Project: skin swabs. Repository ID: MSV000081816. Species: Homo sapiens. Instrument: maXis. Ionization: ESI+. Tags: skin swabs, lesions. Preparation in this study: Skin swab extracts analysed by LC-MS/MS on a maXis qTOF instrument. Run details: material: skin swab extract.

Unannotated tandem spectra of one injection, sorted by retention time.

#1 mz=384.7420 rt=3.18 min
Product m/z  RelativeIntensity
89.067  480
103.041  835
121.081  385
133.082  935
157.084  555
177.110  860
206.140  570
235.114  475
243.152  1000
258.810  680
296.052  370
346.237  395
377.729  790
382.212  625

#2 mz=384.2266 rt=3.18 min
Product m/z  RelativeIntensity
89.057  246
107.063  59
133.084  1000
135.083  60
146.093  129
155.094  126
177.111  322
199.123  117
221.133  108
241.120  60
265.165  97
309.206  76
340.146  61
382.216  129

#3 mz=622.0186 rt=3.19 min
Product m/z  RelativeIntensity
173.122  86
195.040  72
201.089  72
223.111  71
240.091  145
246.177  86
274.932  98
357.177  224
359.264  112
428.211  158
604.342  96
613.330  71
619.891  79
622.026  1000

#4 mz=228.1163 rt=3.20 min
Product m/z  RelativeIntensity
83.047  131
127.078  104
173.119  83
184.983  66
185.962  99
186.864  54
228.119  1000

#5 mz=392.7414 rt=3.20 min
Product m/z  RelativeIntensity
87.043  90
89.057  452
91.068  85
130.085  155
131.071  85
133.084  1000
155.096  88
177.111  776
199.126  207
221.137  290
243.148  143
265.165  137
384.235  253
384.726  248

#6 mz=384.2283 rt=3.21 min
Product m/z  RelativeIntensity
89.057  702
132.073  98
133.083  1000
134.089  160
155.097  269
175.094  123
177.111  718
199.118  243
219.116  103
221.133  193
265.155  95
309.196  96
382.216  237
384.230  569

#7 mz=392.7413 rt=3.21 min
Product m/z  RelativeIntensity
89.059  316
131.065  428
133.087  321
134.083  253
147.101  220
157.080  256
177.107  1000
195.120  321
221.133  345
308.183  233
309.184  289
353.211  265
357.144  224
384.741  247

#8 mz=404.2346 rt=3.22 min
Product m/z  RelativeIntensity
87.041  269
89.056  440
133.083  1000
134.084  320
177.108  605
188.097  330
192.135  311
195.047  256
213.119  281
254.126  281
265.168  330
342.189  275
395.221  841
395.728  346

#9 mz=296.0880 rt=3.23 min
Product m/z  RelativeIntensity
135.043  508
145.061  35
174.065  54
174.088  73
175.074  1000
176.073  159
195.110  68
216.094  47
223.180  78
235.160  88
239.242  59
243.141  64
277.143  43
296.090  524

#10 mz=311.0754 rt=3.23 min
Product m/z  RelativeIntensity
141.161  156
170.053  252
189.947  116
213.136  145
215.122  180
218.025  478
237.029  134
237.107  147
241.060  145
258.885  200
291.127  393
309.066  140
309.148  441
311.079  1000

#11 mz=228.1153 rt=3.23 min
Product m/z  RelativeIntensity
83.075  898
145.931  712
163.937  568
173.118  636
182.152  1000
184.166  949
186.954  924
210.106  458

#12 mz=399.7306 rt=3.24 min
Product m/z  RelativeIntensity
86.096  186
103.039  458
133.083  267
161.123  303
177.107  399
205.140  177
221.132  303
252.159  215
265.155  213
267.172  181
316.158  190
383.271  1000
384.269  258
385.716  226

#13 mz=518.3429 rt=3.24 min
Product m/z  RelativeIntensity
89.058  1000
133.089  625
155.081  524
221.136  572
265.155  414
294.219  457
337.222  486
375.243  428
435.837  548
469.782  447
501.278  649
501.333  866
502.330  443
516.339  423

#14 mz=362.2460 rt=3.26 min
Product m/z  RelativeIntensity
95.081  64
107.084  41
109.100  45
215.178  80
228.114  30
233.185  99
251.199  249
252.200  61
280.228  63
308.219  229
309.226  37
326.231  1000
327.233  184
344.242  225

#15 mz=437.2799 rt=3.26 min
Product m/z  RelativeIntensity
131.061  820
162.038  604
164.208  583
169.050  705
205.058  583
211.071  604
218.103  741
221.143  806
293.156  698
338.202  676
383.121  676
416.713  871
435.209  1000
435.708  798

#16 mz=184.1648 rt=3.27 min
Product m/z  RelativeIntensity
97.962  94
113.954  53
127.090  103
130.125  74
141.955  197
147.077  14
159.963  41
160.967  119
163.117  42
181.125  73
184.166  1000

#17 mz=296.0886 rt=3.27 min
Product m/z  RelativeIntensity
109.095  175
116.034  162
135.042  439
137.042  222
145.063  141
175.074  1000
176.073  274
177.108  158
233.045  184
241.142  124
254.167  184
261.142  131
277.175  139
279.181  158

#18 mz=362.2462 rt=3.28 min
Product m/z  RelativeIntensity
76.038  33
109.099  35
135.115  36
215.177  67
233.188  97
251.199  209
252.205  28
269.206  30
280.228  33
308.222  321
326.232  1000
327.237  170
344.242  155
345.243  45

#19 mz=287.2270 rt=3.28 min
Product m/z  RelativeIntensity
127.111  24
184.168  1000
185.170  144

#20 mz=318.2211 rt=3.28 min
Product m/z  RelativeIntensity
76.035  95
95.084  89
99.080  82
116.070  67
123.112  87
132.083  102
134.878  77
189.165  112
240.101  60
282.204  1000
282.313  88
299.220  92
300.218  403
301.210  73

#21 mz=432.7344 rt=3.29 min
Product m/z  RelativeIntensity
89.059  379
103.036  783
133.084  583
157.094  302
182.081  396
191.087  481
228.119  1000
233.104  289
363.160  332
378.732  277
387.215  302
403.237  272
411.209  357
424.224  421

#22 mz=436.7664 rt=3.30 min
Product m/z  RelativeIntensity
89.059  1000
133.084  1000
175.091  167
177.113  390
199.122  233
221.135  307
243.149  132
265.164  309
287.174  168
309.187  174
353.214  141
406.743  143
428.261  340
428.764  254

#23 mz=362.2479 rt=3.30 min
Product m/z  RelativeIntensity
76.037  98
147.065  157
159.114  181
173.078  130
233.190  154
251.203  168
252.203  190
279.154  112
282.216  134
308.222  213
309.216  226
326.232  1000
344.244  278
345.157  152

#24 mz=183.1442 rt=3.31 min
Product m/z  RelativeIntensity
95.097  49
97.969  48
113.968  37
141.958  56
156.136  1000
157.142  48
158.969  32
159.966  55
165.097  33
177.977  33
183.146  906

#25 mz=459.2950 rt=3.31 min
Product m/z  RelativeIntensity
87.053  448
103.043  468
133.084  1000
177.113  428
194.107  444
235.127  310
243.132  397
353.183  373
428.259  345
441.283  353
445.777  452
450.775  381
451.296  563
457.686  313

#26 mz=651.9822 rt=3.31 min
Product m/z  RelativeIntensity
101.069  233
188.107  246
198.123  205
199.068  207
221.136  275
245.075  490
570.303  1000
570.639  830
570.960  367
570.990  295
591.261  225
599.654  212
650.394  500
651.987  505

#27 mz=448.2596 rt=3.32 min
Product m/z  RelativeIntensity
89.057  318
117.107  176
133.084  456
177.110  235
193.047  1000
194.050  214
228.124  242
232.127  129
237.071  124
238.079  188
241.029  124
327.693  129
431.186  420
439.249  368

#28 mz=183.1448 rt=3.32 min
Product m/z  RelativeIntensity
97.965  23
156.137  839
157.139  73
159.969  29
161.100  41
183.147  1000

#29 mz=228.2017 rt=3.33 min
Product m/z  RelativeIntensity
143.090  237
149.059  517
156.136  210
167.062  168
183.149  1000
183.894  59
183.993  50
184.173  101
193.093  210
211.098  307
219.175  47

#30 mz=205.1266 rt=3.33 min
Product m/z  RelativeIntensity
102.049  36
144.990  33
170.117  66
174.104  21
178.119  148
188.123  49
196.133  31
200.983  34
205.130  1000

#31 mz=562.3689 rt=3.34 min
Product m/z  RelativeIntensity
102.052  243
110.067  260
131.071  240
133.082  263
217.100  240
221.135  351
237.080  263
240.101  246
436.298  518
501.591  281
542.353  328
545.357  1000
559.274  336
560.367  383

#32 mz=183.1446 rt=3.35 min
Product m/z  RelativeIntensity
81.065  52
125.083  50
132.974  53
141.955  191
156.136  609
157.139  70
158.163  56
159.968  112
160.061  62
161.099  100
162.099  50
167.106  52
179.104  65
183.147  1000

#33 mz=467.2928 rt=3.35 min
Product m/z  RelativeIntensity
89.058  917
131.072  168
133.086  350
177.112  1000
178.113  165
221.142  296
244.144  156
265.170  173
353.219  170
417.241  232
450.274  219
458.790  754
459.287  412
461.264  890

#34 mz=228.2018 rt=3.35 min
Product m/z  RelativeIntensity
85.099  682
109.099  460
113.969  1000
128.951  496
136.086  938
153.125  690
163.939  894
183.097  221
184.091  575
186.951  602
186.978  531

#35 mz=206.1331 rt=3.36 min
Product m/z  RelativeIntensity
76.072  76
113.060  54
152.107  40
165.111  69
170.115  108
178.081  39
178.121  72
188.122  58
206.136  1000

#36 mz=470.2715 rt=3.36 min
Product m/z  RelativeIntensity
87.041  409
89.058  742
133.084  1000
144.077  382
175.094  371
177.114  371
178.113  330
199.142  305
221.137  667
232.136  461
235.075  327
461.262  618
461.768  311
462.257  640

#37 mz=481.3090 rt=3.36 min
Product m/z  RelativeIntensity
133.086  594
193.074  669
222.133  500
236.121  525
287.147  538
287.172  519
309.181  556
320.119  550
372.101  631
427.173  481
437.275  531
458.790  525
478.227  494
479.254  1000

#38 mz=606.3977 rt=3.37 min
Product m/z  RelativeIntensity
133.083  115
188.074  55
195.095  50
195.126  65
230.126  52
299.134  62
432.994  60
558.348  72
579.816  55
589.388  118
590.374  53
592.474  55
602.533  66
606.401  1000

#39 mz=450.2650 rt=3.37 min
Product m/z  RelativeIntensity
88.044  259
89.056  594
102.063  313
120.074  342
133.082  1000
155.096  259
177.049  316
177.108  559
210.062  364
211.066  316
333.156  287
370.768  265
398.219  367
450.270  313

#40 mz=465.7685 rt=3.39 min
Product m/z  RelativeIntensity
103.038  274
104.077  271
133.088  564
134.093  340
148.105  304
212.059  317
235.116  465
249.905  310
251.180  281
279.023  323
309.218  257
397.256  307
463.254  1000
464.252  544

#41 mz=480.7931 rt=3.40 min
Product m/z  RelativeIntensity
89.057  559
133.084  1000
177.109  650
219.118  109
221.138  315
239.146  167
243.149  211
265.159  200
266.166  124
295.176  153
421.217  119
472.303  180
478.233  109
479.242  234

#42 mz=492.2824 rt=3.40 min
Product m/z  RelativeIntensity
133.082  437
144.075  105
149.023  120
177.114  190
193.047  1000
194.056  161
237.072  562
239.080  108
281.109  110
475.218  677
476.223  278
481.309  108
483.270  514
490.341  121

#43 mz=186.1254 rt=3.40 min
Product m/z  RelativeIntensity
95.012  202
107.050  186
127.099  222
130.118  83
140.108  266
142.085  155
145.102  181
157.141  199
162.072  119
162.102  217
163.113  1000
164.115  354

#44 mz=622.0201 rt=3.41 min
Product m/z  RelativeIntensity
115.051  54
134.054  55
253.091  52
274.930  80
341.179  58
477.984  125
491.239  74
502.740  55
512.227  49
531.417  53
540.001  52
557.988  59
578.096  62
622.028  1000

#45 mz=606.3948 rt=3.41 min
Product m/z  RelativeIntensity
121.082  142
133.093  219
147.098  158
191.127  228
242.058  162
367.237  182
481.312  203
493.260  144
532.360  149
555.824  142
589.396  243
590.373  168
595.836  153
606.403  1000

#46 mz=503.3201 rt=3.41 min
Product m/z  RelativeIntensity
103.035  315
115.058  393
133.085  762
193.033  396
211.029  315
276.135  399
296.122  299
408.278  389
445.267  309
472.269  329
485.292  383
487.034  416
501.261  1000
501.760  393

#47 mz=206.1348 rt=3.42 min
Product m/z  RelativeIntensity
95.048  96
102.054  272
116.106  107
143.088  115
175.111  108
186.987  75
187.998  96
188.130  266
206.137  1000

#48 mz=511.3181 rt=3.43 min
Product m/z  RelativeIntensity
89.058  620
113.056  104
133.085  1000
177.109  490
188.107  98
221.139  269
232.128  204
261.131  99
494.313  138
502.810  416
503.310  336
503.813  133
505.285  299
505.795  200

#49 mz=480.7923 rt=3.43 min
Product m/z  RelativeIntensity
87.041  242
89.057  678
133.086  1000
163.101  260
177.113  498
191.102  451
228.120  235
243.156  253
251.145  230
258.110  303
277.097  310
362.994  225
472.777  237
479.231  235

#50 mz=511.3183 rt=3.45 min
Product m/z  RelativeIntensity
89.057  189
133.086  1000
140.072  146
147.062  144
177.112  142
273.124  136
494.302  190
494.812  177
502.815  419
503.327  138
503.832  154
505.296  237
505.802  232
509.282  191

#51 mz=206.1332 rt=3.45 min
Product m/z  RelativeIntensity
76.073  604
170.115  690
171.106  550
187.970  155
187.990  287
188.128  1000
189.065  194

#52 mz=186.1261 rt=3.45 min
Product m/z  RelativeIntensity
95.871  39
123.114  180
145.109  212
149.091  195
163.114  1000
164.112  139
166.106  243
168.097  238
181.129  34
186.127  503

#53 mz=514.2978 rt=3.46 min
Product m/z  RelativeIntensity
89.059  785
101.059  139
124.085  112
131.067  121
133.084  1000
177.110  504
178.112  134
221.140  199
265.162  140
288.189  117
353.220  159
472.781  117
503.315  114
511.170  121

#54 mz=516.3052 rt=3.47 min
Product m/z  RelativeIntensity
89.057  420
102.060  159
131.067  167
133.085  833
134.091  189
168.104  174
177.110  1000
193.049  340
199.122  125
205.142  159
221.143  160
237.076  349
265.166  172
333.060  204

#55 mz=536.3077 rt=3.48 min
Product m/z  RelativeIntensity
89.059  181
133.084  451
149.021  86
177.111  121
193.048  1000
237.073  358
281.097  113
333.059  476
353.223  64
519.243  461
520.254  76
527.305  73
528.311  70
533.354  84

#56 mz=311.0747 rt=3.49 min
Product m/z  RelativeIntensity
92.051  108
108.044  121
154.062  99
156.011  775
156.076  1000
157.012  81
157.072  65
173.058  83
218.021  382
230.080  84
245.104  212
246.110  72
250.170  45
295.207  201

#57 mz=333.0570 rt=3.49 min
Product m/z  RelativeIntensity
232.111  232
239.014  234
265.912  94
268.118  167
273.001  160
275.161  60
313.171  236
317.154  218
319.137  116
331.213  227
333.059  1000

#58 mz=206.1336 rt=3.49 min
Product m/z  RelativeIntensity
76.072  60
188.130  114
206.137  1000

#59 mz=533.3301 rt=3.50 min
Product m/z  RelativeIntensity
103.041  496
103.063  222
121.092  253
133.084  1000
177.109  518
191.126  227
193.046  428
235.122  248
237.070  239
261.127  220
515.336  470
519.234  289
524.828  345
527.301  470

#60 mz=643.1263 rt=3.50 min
Product m/z  RelativeIntensity
166.089  333
181.096  323
201.127  354
207.123  271
221.142  344
280.130  333
284.998  282
333.062  1000
483.193  278
514.253  292
547.337  320
636.996  364
641.296  368
641.357  299

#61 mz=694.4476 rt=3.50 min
Product m/z  RelativeIntensity
133.088  926
177.107  906
187.069  658
257.124  973
265.164  926
327.140  698
400.174  684
552.296  704
573.795  678
585.171  752
649.362  765
659.063  644
677.424  651
689.339  1000

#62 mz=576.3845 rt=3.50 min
Product m/z  RelativeIntensity
103.075  685
120.080  489
147.098  466
173.116  607
237.067  1000
276.153  517
282.179  438
289.190  640
323.181  494
350.189  505
482.210  449
491.007  472
559.381  595
568.822  455

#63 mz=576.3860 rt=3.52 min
Product m/z  RelativeIntensity
89.062  380
129.085  232
175.094  273
191.126  255
235.155  398
252.121  232
293.196  380
323.084  230
337.087  245
367.129  291
483.304  332
540.258  242
559.374  1000
568.413  301

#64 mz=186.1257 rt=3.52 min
Product m/z  RelativeIntensity
89.043  309
127.094  395
145.104  1000
163.000  302
163.112  832
164.108  210
168.096  168
181.125  416
186.129  622

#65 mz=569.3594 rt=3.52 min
Product m/z  RelativeIntensity
89.056  769
131.070  379
133.083  735
177.110  1000
221.138  581
265.160  662
309.184  596
320.183  379
353.213  485
415.241  379
544.203  434
567.107  463
567.293  934
567.798  787

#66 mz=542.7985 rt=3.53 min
Product m/z  RelativeIntensity
103.038  989
133.083  1000
136.080  381
177.099  381
223.130  410
234.137  421
235.114  363
269.092  356
289.179  381
385.217  381
417.200  503
532.811  414
534.840  360
541.228  633

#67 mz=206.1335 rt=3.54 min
Product m/z  RelativeIntensity
76.071  156
102.053  174
117.067  252
142.089  192
159.114  569
163.074  1000
164.077  138
170.115  306
177.090  185
188.119  355

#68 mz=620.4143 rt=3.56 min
Product m/z  RelativeIntensity
132.101  428
173.135  419
202.129  451
221.122  384
252.168  393
304.846  411
337.220  706
358.209  388
471.263  446
479.262  379
540.006  540
563.897  393
603.392  647
604.398  1000

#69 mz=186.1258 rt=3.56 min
Product m/z  RelativeIntensity
127.084  166
128.954  173
140.087  123
142.087  154
145.109  265
151.109  185
163.113  1000
163.140  166
186.122  798

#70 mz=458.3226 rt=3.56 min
Product m/z  RelativeIntensity
103.040  149
103.072  245
115.074  249
147.066  129
161.125  115
171.114  141
205.143  231
250.167  117
331.049  135
404.183  120
441.303  1000
442.306  234
443.290  121
458.326  270

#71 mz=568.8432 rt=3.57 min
Product m/z  RelativeIntensity
87.041  275
103.037  329
103.073  156
117.087  250
133.085  1000
177.110  238
191.090  137
227.062  141
232.046  135
243.154  145
442.249  141
552.319  137
560.842  141
566.253  227

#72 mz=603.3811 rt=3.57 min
Product m/z  RelativeIntensity
89.057  256
133.084  701
144.073  224
177.112  196
235.154  167
254.141  179
276.153  219
340.184  206
591.367  262
593.339  364
594.347  354
599.886  163
601.324  244
601.853  1000

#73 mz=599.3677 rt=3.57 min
Product m/z  RelativeIntensity
89.059  529
133.085  600
161.117  206
177.112  543
193.048  194
221.179  167
441.271  184
582.362  175
590.868  1000
591.369  210
592.875  162
593.342  209
596.349  275
597.315  210

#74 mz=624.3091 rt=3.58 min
Product m/z  RelativeIntensity
133.083  117
177.116  105
193.048  1000
194.051  132
195.054  71
221.134  113
237.073  487
239.077  68
265.165  78
510.010  82
594.599  75
607.300  398
608.310  107
622.033  729

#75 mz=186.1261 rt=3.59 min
Product m/z  RelativeIntensity
84.956  136
99.060  213
103.054  362
109.100  231
127.089  164
145.104  312
146.100  178
163.114  1000
163.967  136
167.103  154
169.117  26
181.121  166
186.124  733

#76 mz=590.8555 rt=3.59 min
Product m/z  RelativeIntensity
104.040  339
131.070  612
133.083  939
140.073  361
175.099  339
177.110  542
178.117  327
191.088  1000
202.148  309
249.185  315
250.145  397
263.144  315
289.129  312
589.317  515

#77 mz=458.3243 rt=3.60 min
Product m/z  RelativeIntensity
101.063  278
103.061  265
133.084  466
205.143  299
219.125  330
228.115  309
263.181  247
267.163  346
303.117  302
309.166  275
441.305  1000
442.328  256
456.317  358
458.328  269

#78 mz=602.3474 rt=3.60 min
Product m/z  RelativeIntensity
87.044  230
89.058  344
117.089  212
131.069  134
133.084  1000
155.098  126
177.112  621
221.137  501
265.160  306
283.167  174
287.173  153
309.191  277
406.221  131
598.906  128

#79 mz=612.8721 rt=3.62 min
Product m/z  RelativeIntensity
89.059  377
131.070  237
133.083  1000
177.108  659
191.077  223
199.122  381
221.138  749
232.130  239
295.690  211
361.720  306
437.653  274
607.297  353
611.328  465
612.872  337

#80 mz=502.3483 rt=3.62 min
Product m/z  RelativeIntensity
86.098  288
103.075  357
177.112  550
201.124  366
205.143  300
209.151  274
249.162  334
259.092  415
263.180  343
326.024  271
427.297  490
485.335  1000
486.327  392
502.350  648

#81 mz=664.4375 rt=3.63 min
Product m/z  RelativeIntensity
133.086  161
147.098  100
167.058  62
193.044  149
237.073  63
237.170  63
348.163  62
381.247  64
622.028  100
647.424  177
648.430  71
649.430  90
651.317  152
664.444  1000

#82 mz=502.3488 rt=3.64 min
Product m/z  RelativeIntensity
87.046  235
101.057  268
175.132  238
205.147  369
259.975  268
267.185  238
307.214  281
311.207  320
323.207  232
413.237  260
485.333  1000
486.328  232
500.329  303
502.356  606

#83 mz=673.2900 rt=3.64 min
Product m/z  RelativeIntensity
193.047  311
194.051  397
223.144  284
237.075  373
238.075  451
298.140  308
444.210  303
573.609  330
656.542  341
663.848  314
669.364  319
670.360  836
670.396  1000
671.349  373

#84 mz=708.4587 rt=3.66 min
Product m/z  RelativeIntensity
102.052  295
120.078  265
133.084  1000
147.102  285
175.101  331
177.113  321
253.131  247
366.169  257
577.953  323
688.069  405
690.232  260
691.446  272
692.447  334
693.459  303

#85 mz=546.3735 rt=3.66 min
Product m/z  RelativeIntensity
89.057  228
103.074  303
133.085  674
228.118  188
246.968  205
263.168  188
339.836  207
355.252  226
385.113  209
475.280  252
529.355  1000
530.358  190
544.359  307
546.380  994

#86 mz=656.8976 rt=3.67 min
Product m/z  RelativeIntensity
89.062  522
177.111  337
212.110  302
265.161  258
324.244  233
396.243  340
422.667  270
509.286  290
587.010  275
620.307  238
653.873  248
654.324  230
655.344  1000
656.907  663

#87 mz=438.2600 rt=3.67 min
Product m/z  RelativeIntensity
87.040  250
89.057  412
102.065  252
103.040  181
121.029  261
133.085  1000
146.087  200
155.100  174
166.090  137
177.108  278
213.058  136
232.127  146
278.078  267
290.090  161

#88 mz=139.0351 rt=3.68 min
Product m/z  RelativeIntensity
95.047  177
96.048  12
121.027  124
122.031  10
139.037  1000

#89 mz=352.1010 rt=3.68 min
Product m/z  RelativeIntensity
109.069  265
121.024  1000
139.035  451
159.111  292
167.075  464
176.983  358
189.047  374
194.995  859
205.012  361
221.016  281
269.079  393
278.072  488
280.184  308
325.038  265

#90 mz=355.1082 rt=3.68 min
Product m/z  RelativeIntensity
121.032  90
189.050  1000
190.055  140
191.120  82
204.132  102
207.063  197
230.081  102
254.211  96
272.989  91
273.183  112
279.076  88
288.070  90
317.180  105
347.044  99

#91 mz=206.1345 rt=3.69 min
Product m/z  RelativeIntensity
102.054  85
142.120  69
158.110  66
170.129  60
177.091  50
178.124  66
188.125  174
189.133  83
206.137  1000
